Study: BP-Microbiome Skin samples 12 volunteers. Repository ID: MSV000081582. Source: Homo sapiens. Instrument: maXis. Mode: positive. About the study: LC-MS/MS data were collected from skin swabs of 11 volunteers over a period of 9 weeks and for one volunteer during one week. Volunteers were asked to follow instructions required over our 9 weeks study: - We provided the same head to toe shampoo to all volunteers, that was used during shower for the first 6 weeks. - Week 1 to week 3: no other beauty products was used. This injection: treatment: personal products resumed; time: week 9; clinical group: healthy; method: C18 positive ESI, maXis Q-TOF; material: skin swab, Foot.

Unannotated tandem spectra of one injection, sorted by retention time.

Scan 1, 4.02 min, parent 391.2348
ProductMz  rel. int.
93.0609  48.7
143.1017  46.9
149.0189  50.4
152.0405  48.7
161.0685  52.2
167.0699  35.1
168.0812  45.0
175.0986  34.2
177.0558  54.9
192.9923  43.2
197.1347  72.1
203.1331  45.0
207.1390  53.2
214.1730  56.7
229.0955  36.0
231.1214  80.2
241.2057  55.9
242.1853  40.6
245.1279  42.3
255.1782  34.2
262.1178  100.0
263.1917  55.9
281.1048  46.9
285.0783  53.2
295.2263  40.6
301.1684  36.0
323.1301  39.6
329.1866  37.8
332.2269  65.8
355.2182  59.5
357.2513  32.4
360.1578  33.3
369.1391  33.3
373.2224  45.0
378.1615  45.9
387.8445  32.4

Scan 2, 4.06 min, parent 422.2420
ProductMz  rel. int.
122.0249  83.1
123.0923  63.0
141.0899  86.1
149.0187  81.5
151.0715  69.2
153.0915  81.5
203.1133  73.8
204.0692  90.7
207.1370  66.1
219.1326  75.4
222.0881  64.6
229.1497  66.1
229.1858  86.1
233.0632  58.5
243.1206  78.4
245.1675  75.4
247.1637  92.3
249.0863  64.6
251.0258  73.8
253.2639  93.8
258.8912  61.5
261.1286  75.4
269.1756  63.0
270.8317  64.6
275.2002  86.1
289.1372  61.5
293.2043  92.3
351.2276  67.7
386.1865  58.5
387.2089  86.1
389.0945  58.5
398.2291  64.6
401.1104  100.0
402.2618  73.8
406.2227  73.8
420.2527  86.1

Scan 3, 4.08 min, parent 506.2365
ProductMz  rel. int.
83.0478  22.0
133.0612  23.9
137.0671  21.1
154.0918  23.0
165.0896  27.3
169.1008  23.9
197.1180  25.4
199.0204  21.5
229.0925  25.4
233.0936  26.3
234.1114  23.4
237.1017  20.1
239.1232  27.3
279.1552  24.4
283.1183  25.8
291.1893  20.1
293.0920  23.9
293.2044  23.4
295.1615  25.8
295.2059  28.7
299.1331  23.4
307.1454  26.3
309.1464  100.0
310.1447  29.2
311.1439  20.6
313.1775  21.5
331.1300  22.0
357.0898  24.9
387.0816  20.6
413.1190  29.7
433.2457  22.0
436.3753  21.1
453.2514  21.5
471.1963  47.9
489.2817  22.0
498.1290  25.8

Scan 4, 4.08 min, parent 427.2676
ProductMz  rel. int.
102.0592  43.5
111.0868  48.9
124.0912  40.5
127.0814  48.1
140.0623  38.9
140.0882  46.6
152.0847  45.0
157.0721  32.1
165.0947  47.3
172.0893  54.2
187.1495  40.5
194.1208  35.9
209.1179  32.8
219.0679  32.1
233.1543  32.8
245.1427  35.1
275.1344  37.4
287.0689  30.5
292.1977  38.9
307.2220  54.2
311.0177  32.8
313.1260  50.4
358.2214  39.7
375.2178  35.1
386.1162  46.6
390.2050  46.6
390.7196  58.8
393.2227  32.8
407.2851  35.1
411.2262  32.1
411.8553  42.7
413.2362  37.4
425.2090  32.1
425.2361  56.5
425.2644  42.0
427.2636  100.0

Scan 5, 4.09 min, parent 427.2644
ProductMz  rel. int.
82.9446  20.0
111.0779  27.6
125.0985  22.4
143.1017  20.4
157.0820  17.2
175.1433  16.0
191.1025  17.6
207.1333  22.8
209.1120  24.0
214.0130  16.4
237.1047  21.2
243.1360  15.2
245.1114  23.6
269.1331  15.6
275.1309  22.4
289.1405  23.6
300.1308  18.8
328.2029  16.8
328.7107  21.2
346.2123  23.6
353.1002  14.8
375.2484  17.6
377.2419  27.2
392.2180  18.8
393.2225  18.8
395.2513  42.4
395.2830  36.0
396.9051  26.0
409.2049  19.6
409.2370  16.4
410.2551  18.8
411.2086  17.6
413.2522  16.8
425.2150  14.8
425.2488  44.0
427.2664  100.0

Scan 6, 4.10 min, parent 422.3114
ProductMz  rel. int.
109.1011  31.9
137.0577  30.4
161.0559  43.0
171.1075  32.6
179.0825  40.0
181.0832  37.8
182.0967  32.6
183.1015  54.8
189.1141  33.3
195.1500  48.9
225.0753  36.3
229.1398  74.1
241.2303  37.8
246.1364  37.0
247.1617  33.3
247.8360  58.5
259.1566  36.3
265.1691  37.0
267.1539  36.3
269.1714  100.0
270.1734  47.4
271.1815  31.9
275.1965  31.9
277.2188  45.2
286.7993  34.8
315.0093  38.5
317.1405  37.0
324.1314  31.1
351.1567  31.9
351.2590  55.6
368.7038  41.5
369.2607  46.7
370.2705  62.2
375.2214  51.1
387.2379  35.5
407.2488  31.9

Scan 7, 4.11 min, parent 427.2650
ProductMz  rel. int.
93.0666  36.6
109.0658  27.9
123.0481  23.3
123.1198  65.7
125.0563  22.7
127.0785  40.1
151.0739  38.4
163.1134  27.9
167.1161  30.8
171.0971  34.3
175.1091  32.6
202.1059  24.4
207.0961  23.3
209.1523  33.1
230.0744  34.3
260.0695  32.6
261.0835  27.3
264.0664  32.0
277.1062  31.4
284.1886  37.2
291.1654  22.7
295.1408  25.6
295.2262  39.5
301.1718  22.1
309.1972  36.0
329.1758  27.9
330.1720  23.3
331.0431  24.4
332.0674  23.3
359.2529  33.1
410.1504  34.9
410.2723  67.4
411.2381  24.4
425.2485  27.9
425.2838  28.5
427.2667  100.0

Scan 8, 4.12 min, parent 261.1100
ProductMz  rel. int.
87.8769  16.4
97.0983  36.7
125.0563  39.1
145.0559  39.8
157.0895  27.3
165.0206  18.8
175.1433  36.7
179.1463  55.5
192.9619  52.3
207.1333  26.6
210.9732  21.9
222.0021  31.2
227.1648  30.5
244.2439  49.2
251.1360  35.2
261.1065  100.0

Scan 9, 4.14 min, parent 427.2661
ProductMz  rel. int.
116.9598  53.0
123.9074  53.0
132.0518  57.3
143.1254  45.3
158.1027  38.5
162.0716  37.6
162.0969  47.9
165.0512  45.3
165.0946  41.9
165.1304  37.6
173.1313  41.9
183.0897  40.2
207.8176  51.3
209.0776  46.1
209.1178  51.3
221.0819  41.9
221.1351  40.2
269.0939  44.4
277.0897  41.9
277.1856  39.3
293.1498  35.0
295.1921  35.0
313.1492  48.7
316.1818  41.0
347.1710  35.9
347.2191  59.8
360.9505  37.6
373.2294  47.9
377.2728  60.7
385.2805  35.9
389.2277  48.7
395.2434  48.7
409.0118  41.9
413.2441  38.5
416.0858  54.7
427.2646  100.0

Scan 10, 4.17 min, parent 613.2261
ProductMz  rel. int.
115.0521  46.3
120.0609  42.1
133.0955  37.2
134.1019  43.0
137.0554  46.3
163.0728  38.8
181.0485  38.0
182.0583  39.7
191.0686  100.0
220.0811  47.1
221.0494  50.4
225.0813  48.8
233.1297  43.8
235.0735  37.2
279.2082  46.3
313.0964  51.2
315.1187  48.8
328.4044  38.8
332.0892  38.0
349.1183  47.9
351.2163  57.0
353.1065  38.0
355.1138  53.7
359.1173  37.2
359.1625  49.6
375.2215  37.2
385.1440  42.1
387.1471  52.9
399.1401  37.2
410.3799  42.1
417.1516  80.2
433.1338  43.0
475.2250  43.8
537.1584  47.1
585.3444  38.0
611.2021  44.6

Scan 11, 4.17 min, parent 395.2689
ProductMz  rel. int.
85.1038  13.6
97.9955  12.6
111.0784  11.5
118.0860  100.0
119.0935  19.2
141.0851  5.4
169.1240  12.8
177.0982  8.5
184.1403  16.7
209.1523  15.4
213.1124  9.2
223.0994  14.6
233.1390  7.7
245.0772  8.5
261.1060  9.5
267.1539  15.4
277.1890  13.3
297.0462  10.3
313.1140  13.6
331.2131  14.9
337.1583  11.3
350.2074  19.7
360.1880  9.0
361.2414  12.6
373.1066  7.2
375.2446  8.5
375.2715  11.3
377.2728  14.9
379.1866  13.1
393.1516  9.5
393.1871  10.0
393.2183  15.1
393.2541  13.6

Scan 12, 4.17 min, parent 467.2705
ProductMz  rel. int.
101.0595  14.4
105.0693  13.5
121.0431  13.2
137.0670  12.9
139.1101  19.9
157.1147  18.5
165.0921  16.4
167.0647  18.2
173.1156  16.7
195.1135  14.7
207.0961  17.3
244.1507  13.8
246.1333  16.7
261.1113  17.9
261.1703  15.2
286.8936  38.1
293.1464  21.1
309.1657  22.6
351.1046  14.4
362.2471  15.5
370.1290  13.2
407.2529  14.1
411.2382  16.4
417.2626  14.1
430.2137  15.2
430.2508  16.4
431.2553  14.4
433.2744  25.2
442.1288  21.1
449.2663  17.0
450.2202  14.4
451.1909  16.7
453.2437  15.8
465.1980  21.7
465.2485  36.1
467.2745  100.0

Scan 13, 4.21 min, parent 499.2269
ProductMz  rel. int.
117.0672  15.7
127.0694  10.3
130.8573  12.5
138.0881  14.2
152.1286  11.5
153.0593  11.3
179.0903  11.8
184.0645  12.0
190.1389  16.5
191.1043  11.3
193.0805  12.5
210.1538  12.5
224.0384  15.0
239.1198  13.0
251.0696  11.5
261.1093  100.0
261.1414  15.2
262.1143  34.2
265.0620  10.8
281.1145  10.6
282.1820  12.3
283.1462  14.2
293.1324  16.7
293.1665  11.3
296.1728  10.8
335.2225  10.6
375.0170  12.0
376.9983  11.1
380.1157  13.0
380.3018  10.6
409.1521  12.5
419.1200  15.2
446.3013  11.5
461.2874  11.3
497.2288  19.9
497.2668  12.8

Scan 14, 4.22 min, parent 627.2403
ProductMz  rel. int.
91.0543  49.2
149.0671  33.8
167.0708  62.3
170.9253  53.9
177.0530  39.2
187.0758  34.6
191.0666  42.3
205.0441  39.2
209.0815  100.0
211.0827  36.9
245.1360  37.7
252.1006  33.8
278.1899  36.9
286.0891  33.1
301.1128  36.9
314.1175  43.1
318.0861  43.8
321.0783  42.3
325.1232  43.8
326.0522  44.6
345.0995  37.7
373.1253  44.6
380.0498  34.6
389.1920  33.1
391.2033  46.9
417.1419  34.6
421.1410  33.8
426.1245  35.4
464.9451  40.8
470.2755  49.2
472.4723  33.8
480.1384  36.9
502.2629  36.2
596.2006  70.8
607.3237  36.2
625.3565  34.6

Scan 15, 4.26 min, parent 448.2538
ProductMz  rel. int.
97.0629  50.0
97.1001  55.9
113.0585  42.4
115.9364  44.9
126.0964  44.1
127.0715  48.3
141.0894  42.4
158.1025  41.5
169.0462  46.6
169.0815  78.0
169.1049  43.2
183.1029  42.4
189.1151  44.1
211.1260  41.5
211.1866  56.8
223.1347  47.5
227.1318  100.0
249.1549  42.4
251.1293  58.5
253.1559  57.6
261.1153  55.9
285.1047  41.5
297.1143  54.2
351.2233  49.1
357.2469  54.2
365.1961  44.1
375.2479  47.5
389.0468  41.5
389.2507  43.2
413.2169  54.2
413.2718  42.4
415.2665  49.1
429.1087  44.1
431.2198  45.8
445.2686  58.5
446.3137  43.2

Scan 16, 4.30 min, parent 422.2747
ProductMz  rel. int.
91.0525  9.0
97.0986  8.7
110.1021  8.3
121.0409  10.5
125.0947  23.1
126.0997  12.8
143.1053  10.0
151.1081  8.5
153.0890  27.9
165.0870  9.5
171.1023  40.8
177.0532  8.3
177.1326  9.2
184.0917  8.8
189.1140  29.2
193.0531  11.2
193.8023  11.1
199.1443  9.2
203.1075  11.1
217.1442  25.7
218.1419  8.8
218.9766  11.6
227.1280  10.9
229.1474  10.4
245.1403  33.8
277.1808  11.6
340.2094  8.5
349.1963  10.0
369.2265  20.6
370.2590  9.0
385.3118  9.4
387.2377  100.0
388.2423  37.7
403.2231  9.0
405.2522  22.8
420.1874  8.3

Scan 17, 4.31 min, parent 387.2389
ProductMz  rel. int.
109.1011  64.1
113.0946  44.6
124.0468  45.7
125.1007  55.4
129.0581  40.2
133.0657  56.5
135.1098  56.5
155.1100  58.7
165.1330  46.7
171.0815  50.0
173.1339  52.2
184.0647  56.5
191.0860  44.6
197.0760  51.1
212.1182  50.0
223.0965  54.3
225.1141  46.7
230.1015  100.0
245.0834  72.9
268.1035  69.6
270.0503  44.6
270.1156  50.0
281.1781  52.2
287.1227  60.9
293.2111  51.1
305.0723  41.3
307.0999  50.0
308.1075  45.7
320.0607  53.3
323.1051  54.3
337.2751  41.3
339.1360  45.7
350.0549  40.2
368.2345  69.6
369.2270  57.6
387.2426  47.8

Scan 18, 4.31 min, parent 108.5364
ProductMz  rel. int.
86.9976  12.8
98.5105  100.0

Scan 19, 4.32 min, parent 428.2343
ProductMz  rel. int.
97.0630  32.6
101.0575  57.2
114.0904  50.7
125.0985  41.3
143.1112  38.4
149.0939  37.7
151.0397  34.8
167.0056  30.4
175.1065  32.6
177.1220  36.2
191.1437  31.1
203.1047  36.2
205.1582  27.5
207.1361  28.3
210.0877  36.2
222.8441  60.1
238.1067  29.0
271.1457  31.9
275.1870  38.4
295.1579  51.4
303.0549  29.0
317.2007  31.1
373.2179  31.1
377.2245  60.1
377.2735  30.4
387.2027  39.9
391.2422  34.8
393.2265  55.1
393.2620  41.3
395.2751  30.4
395.3185  36.2
409.2934  35.5
411.1253  44.2
413.2482  37.0
414.2024  36.2
428.2301  100.0

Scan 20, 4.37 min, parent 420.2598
ProductMz  rel. int.
111.0763  73.7
125.0986  87.4
139.0689  42.1
157.0123  45.3
164.0440  54.7
164.8470  54.7
167.0776  53.7
167.1136  60.0
183.0979  47.4
191.1465  70.5
211.1264  50.5
212.1356  44.2
213.0806  49.5
217.1449  52.6
221.1175  45.3
229.1430  100.0
230.1378  55.8
231.1431  45.3
235.0705  62.1
235.8819  45.3
253.1373  62.1
277.2122  52.6
279.1319  54.7
293.2112  50.5
295.2093  47.4
345.2182  43.1
351.2500  57.9
367.2511  47.4
369.2309  63.1
374.2557  45.3
377.1649  72.6
383.1765  46.3
384.1577  52.6
385.2174  48.4
387.0229  45.3
401.2378  49.5

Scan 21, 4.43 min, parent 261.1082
ProductMz  rel. int.
97.0258  50.0
147.1150  38.2
153.0903  54.5
155.1026  30.0
166.8643  31.8
167.1006  37.3
199.1314  100.0
218.0685  68.2
224.9083  32.7
225.9828  43.6
227.1637  48.2
227.2367  18.2
233.0722  49.1
250.1100  14.6
259.1502  39.1

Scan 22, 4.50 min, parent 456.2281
ProductMz  rel. int.
99.0452  31.9
123.0790  27.5
149.0988  30.0
163.1109  22.7
166.1179  23.2
167.1032  23.2
169.0775  18.4
173.0580  22.2
173.1156  20.8
176.1576  31.9
189.0907  20.3
199.0933  21.7
222.0880  28.0
225.0783  20.3
227.0540  29.5
231.1340  27.1
250.1100  41.6
260.0439  18.8
263.1755  18.8
267.1701  29.0
280.1690  23.2
292.1465  25.1
293.1191  27.5
293.2042  34.3
323.1194  20.8
323.2266  17.9
359.1851  17.9
370.2054  26.6
371.0244  21.3
372.0398  17.9
405.1214  23.2
436.2837  19.8
437.2018  33.8
441.1640  19.3
454.2270  23.2
456.2249  100.0

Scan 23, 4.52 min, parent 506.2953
ProductMz  rel. int.
111.0448  38.9
111.0825  42.7
126.0608  39.7
163.1185  38.2
171.1033  47.3
179.1037  34.4
185.1342  36.6
187.7999  43.5
210.1395  51.9
211.1262  50.4
213.0398  37.4
217.1418  35.9
221.1203  38.2
227.1240  37.4
265.9400  33.6
269.0873  35.1
279.1716  32.1
283.1548  55.0
289.1404  32.1
301.1673  38.2
301.1815  51.1
301.2269  38.9
303.1275  32.1
319.1685  32.8
320.1140  36.6
327.0799  44.3
369.2344  37.4
443.0235  38.2
453.2511  42.7
453.2960  37.4
455.2407  32.1
461.0999  36.6
463.2795  36.6
469.3624  40.5
471.2518  100.0
489.2638  34.4

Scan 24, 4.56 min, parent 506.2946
ProductMz  rel. int.
125.0918  17.8
163.1134  21.6
168.9431  22.5
181.1208  19.7
189.1126  18.8
191.1052  17.8
209.1552  36.6
219.0471  29.1
227.1293  85.9
233.9471  22.1
245.1369  20.7
246.1364  19.7
268.1100  17.8
279.1185  23.0
283.1590  33.3
299.0951  35.7
299.1570  18.8
326.2034  23.5
329.2154  20.7
331.1877  22.1
340.1141  22.5
355.1202  18.8
365.1359  22.5
372.1741  17.8
385.6786  19.7
453.2490  100.0
469.3109  23.0
470.2889  19.3
471.2594  69.0
471.3199  25.3
472.2657  32.4
475.9533  29.1
486.3442  28.6
487.3443  23.5
498.5015  22.5
506.2877  19.7

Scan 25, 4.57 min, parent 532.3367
ProductMz  rel. int.
83.0569  100.0
99.0472  66.7
104.0672  78.2
143.1112  62.1
161.1366  83.9
169.1214  47.1
184.0755  55.2
209.0891  55.2
215.0962  52.9
239.0708  50.6
289.1371  51.7
290.1148  58.6
311.1753  57.5
313.2090  57.5
318.1325  54.0
319.1545  51.7
323.0729  54.0
336.1990  51.7
343.1086  54.0
377.1879  52.9
387.2243  59.8
401.2097  48.3
420.8763  49.4
443.1325  46.0
443.3167  47.1
444.3175  64.4
452.2260  65.5
456.2466  63.2
477.2710  55.2
480.3088  52.9
487.2433  57.5
513.2424  46.0
515.3116  57.5
516.2823  54.0
530.2880  56.3
530.3708  50.6

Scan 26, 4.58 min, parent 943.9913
ProductMz  rel. int.
137.0647  35.8
167.0724  32.1
181.0511  30.8
202.0917  35.2
210.0762  32.1
223.1439  34.0
274.1031  34.6
277.0367  27.7
283.0947  30.8
299.1260  27.7
329.1000  32.1
337.1911  45.3
357.0483  31.4
357.2136  29.6
386.1394  34.6
404.1497  28.3
411.1575  28.3
418.1727  30.8
423.1346  30.2
425.2390  32.7
442.8521  26.4
459.0704  28.9
471.2767  31.4
495.2976  26.4
533.2218  29.6
577.2110  29.6
578.1761  30.8
649.2185  34.0
700.0950  30.2
787.2783  28.9
804.7827  30.2
827.2584  29.6
896.4175  34.6
925.4679  28.9
941.0265  28.3
943.9894  100.0

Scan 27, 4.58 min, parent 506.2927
ProductMz  rel. int.
97.1022  46.8
109.0990  45.9
123.0393  44.0
135.0774  56.9
143.1112  57.8
163.1083  45.9
173.0737  42.2
177.0929  42.2
179.0665  47.7
189.1334  65.1
191.1052  56.9
205.1525  60.5
223.0697  47.7
225.1409  48.6
226.1503  54.2
227.1259  41.3
241.1007  44.9
244.1072  49.5
275.1539  40.4
283.1482  45.9
333.1369  48.6
337.1620  42.2
363.2163  56.0
379.2252  42.2
385.1869  65.1
443.1994  43.1
443.2455  44.0
446.1086  45.9
451.3091  43.1
453.2498  50.4
454.2701  53.2
458.2318  56.9
471.2538  100.0
491.6677  44.0
498.4837  44.9
504.3283  42.2

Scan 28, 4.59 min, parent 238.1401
ProductMz  rel. int.
105.0347  70.1
178.1220  100.0
221.1529  50.7

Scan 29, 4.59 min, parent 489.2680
ProductMz  rel. int.
110.0729  88.8
123.0437  67.5
125.0941  58.7
140.0716  76.3
145.1038  77.5
153.0865  75.0
167.0827  58.7
173.1182  50.0
191.1080  73.7
209.1203  57.5
227.1319  56.2
227.1648  48.8
231.1763  87.5
245.1456  52.5
251.1202  57.5
301.1649  63.8
330.1467  50.0
344.1256  50.0
349.1925  58.7
351.1567  52.5
359.0909  65.0
373.2486  72.5
381.2021  67.5
383.1452  67.5
423.2736  53.8
424.2885  100.0
429.0476  63.8
437.2850  72.5
443.2413  60.0
451.2330  50.0
453.2453  68.8
455.2960  55.0
460.2766  52.5
469.1644  53.8
473.3850  52.5
487.3004  56.2

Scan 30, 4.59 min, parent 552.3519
ProductMz  rel. int.
133.0634  29.3
163.1058  24.3
200.0959  42.0
209.1466  25.4
222.1147  24.3
227.1319  28.7
231.0312  27.1
232.1778  26.5
237.1169  27.1
239.0893  28.2
250.1037  34.3
262.2154  23.8
265.0687  26.0
281.1081  34.3
293.1429  24.3
311.1157  27.1
311.1928  32.1
317.1369  35.4
338.1299  29.3
352.0215  25.4
363.1595  29.8
437.0979  23.8
461.2794  28.7
490.0865  24.3
493.1763  27.6
499.3585  34.8
516.3048  26.0
519.3311  24.3
534.3424  30.4
535.2849  30.4
541.8033  24.9
549.3702  24.9
550.3024  38.1
550.3369  29.8
550.3835  29.3
552.3543  100.0
